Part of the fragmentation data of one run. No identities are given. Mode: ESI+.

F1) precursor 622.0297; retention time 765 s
622.031 / 999
620.509 / 148
620.460 / 90
620.368 / 162
619.495 / 202
619.444 / 105
619.364 / 279
618.465 / 89
601.438 / 93
319.227 / 73

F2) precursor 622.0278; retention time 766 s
622.027 / 999
620.524 / 70
620.430 / 76
620.369 / 71
619.527 / 163
619.483 / 151
619.368 / 277
618.481 / 98
540.011 / 85
289.939 / 67

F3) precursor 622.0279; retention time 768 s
622.028 / 999
620.486 / 118
620.368 / 113
619.518 / 132
619.477 / 214
619.375 / 439
618.492 / 129
601.451 / 107
600.436 / 91
345.251 / 81

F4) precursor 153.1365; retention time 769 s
153.137 / 999
142.961 / 131
135.928 / 75

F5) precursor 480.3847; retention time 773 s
480.383 / 271
478.381 / 34
424.328 / 40
219.155 / 263
218.153 / 999
202.122 / 82
191.127 / 32
190.124 / 55
174.091 / 106

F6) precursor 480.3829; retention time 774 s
480.383 / 314
425.337 / 31
219.153 / 166
218.153 / 999
202.123 / 116
190.122 / 51
174.091 / 98

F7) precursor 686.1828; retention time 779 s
686.188 / 361
684.523 / 374
683.523 / 644
371.101 / 768
355.070 / 999
299.061 / 975
297.082 / 625
285.008 / 320
225.042 / 699
223.062 / 957

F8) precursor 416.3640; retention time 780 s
416.365 / 999
205.119 / 23
191.107 / 180
177.088 / 94
152.080 / 71
151.075 / 666
150.067 / 146
123.080 / 26

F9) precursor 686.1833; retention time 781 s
684.525 / 580
683.522 / 999
372.101 / 194
359.027 / 164
355.070 / 577
299.058 / 768
226.042 / 175
225.044 / 418
224.061 / 179
223.063 / 514

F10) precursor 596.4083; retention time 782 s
596.411 / 999
513.320 / 112
512.315 / 210
348.157 / 212
334.145 / 110
323.148 / 180
322.143 / 139
310.311 / 230
205.104 / 106
204.102 / 656

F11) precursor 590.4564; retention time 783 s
590.456 / 999
588.551 / 249
587.547 / 844
576.441 / 96
575.432 / 192
574.426 / 662
546.395 / 123
310.310 / 159
294.113 / 80
202.122 / 167

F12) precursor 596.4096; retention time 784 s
596.411 / 999
513.318 / 75
512.311 / 174
348.157 / 117
323.153 / 271
322.140 / 89
311.310 / 95
310.311 / 224
205.104 / 117
204.100 / 624

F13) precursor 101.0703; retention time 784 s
101.070 / 999
99.006 / 121

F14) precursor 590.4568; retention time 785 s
590.457 / 999
588.550 / 305
587.548 / 505
587.477 / 53
575.423 / 142
574.426 / 420
574.370 / 61
546.395 / 79
322.140 / 45
202.124 / 89

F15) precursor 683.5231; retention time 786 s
683.521 / 999
681.548 / 82
681.502 / 78
680.495 / 165
597.950 / 51
350.266 / 32
300.287 / 33
287.194 / 37
263.160 / 37
137.131 / 32

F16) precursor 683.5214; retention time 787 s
683.517 / 999
681.567 / 97
681.507 / 263
681.443 / 49
680.491 / 350
680.355 / 65
665.632 / 54
376.256 / 56
263.157 / 50
121.104 / 56

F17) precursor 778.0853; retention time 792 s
776.556 / 164
776.509 / 194
775.559 / 274
774.635 / 456
774.555 / 339
736.038 / 267
693.989 / 999
561.982 / 169
184.071 / 264
87.042 / 259

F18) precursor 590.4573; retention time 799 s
590.457 / 999
588.440 / 102
587.550 / 132
576.432 / 44
574.428 / 111
406.234 / 55
392.214 / 44
378.205 / 41
308.125 / 104
295.118 / 44

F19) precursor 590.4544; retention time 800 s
590.455 / 999
588.550 / 127
588.512 / 73
588.439 / 355
588.398 / 102
587.549 / 201
587.504 / 105
574.426 / 146
378.209 / 64
308.127 / 155

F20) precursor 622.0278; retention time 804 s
622.029 / 999
620.417 / 112
619.482 / 127
619.364 / 566
618.481 / 107
540.011 / 146
515.313 / 110
497.313 / 213
213.015 / 109
190.001 / 447

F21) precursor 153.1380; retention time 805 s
153.139 / 999
122.094 / 137
116.970 / 56

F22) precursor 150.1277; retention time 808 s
150.127 / 999
80.949 / 50

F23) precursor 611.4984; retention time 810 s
611.499 / 999
609.488 / 213
609.426 / 56
608.546 / 24
608.448 / 32
608.418 / 37
511.428 / 22
370.226 / 33
263.162 / 102
87.044 / 21

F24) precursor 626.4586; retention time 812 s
626.462 / 337
410.308 / 103
409.306 / 93
217.143 / 466
216.137 / 999
202.120 / 158
201.114 / 510
188.104 / 88
186.090 / 92
173.083 / 150

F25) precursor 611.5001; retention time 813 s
611.499 / 999
609.483 / 383
608.909 / 32
608.482 / 49
608.417 / 75
500.422 / 37
471.369 / 57
370.229 / 42
230.245 / 33
137.095 / 49

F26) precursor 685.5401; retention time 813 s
685.537 / 999
683.560 / 40
683.507 / 75
682.814 / 46
682.536 / 35
682.510 / 45
438.302 / 36
263.161 / 119
257.210 / 40
165.085 / 40

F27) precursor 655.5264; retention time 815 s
655.525 / 999
653.512 / 538
652.500 / 117
652.415 / 46
447.298 / 37
375.291 / 32
186.121 / 74
175.133 / 60
117.093 / 47
99.082 / 33

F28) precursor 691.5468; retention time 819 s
691.549 / 999
689.580 / 16
689.524 / 20
689.451 / 44
688.544 / 22
621.418 / 9
415.286 / 15
353.263 / 13
166.127 / 9
87.044 / 16

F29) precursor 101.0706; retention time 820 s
101.071 / 999
98.008 / 44

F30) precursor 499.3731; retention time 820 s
499.372 / 999
497.500 / 37
412.320 / 33
411.320 / 57
398.785 / 24
325.271 / 23
264.269 / 37
244.260 / 32
133.025 / 226
87.044 / 27

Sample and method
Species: Mus musculus
Acquired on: Bruker impact HD (Q-TOF)
Preparation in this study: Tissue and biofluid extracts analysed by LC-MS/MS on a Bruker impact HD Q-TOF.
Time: embryonic day 17.5
Material: feces
Treatment: saline (vehicle control)
Dataset: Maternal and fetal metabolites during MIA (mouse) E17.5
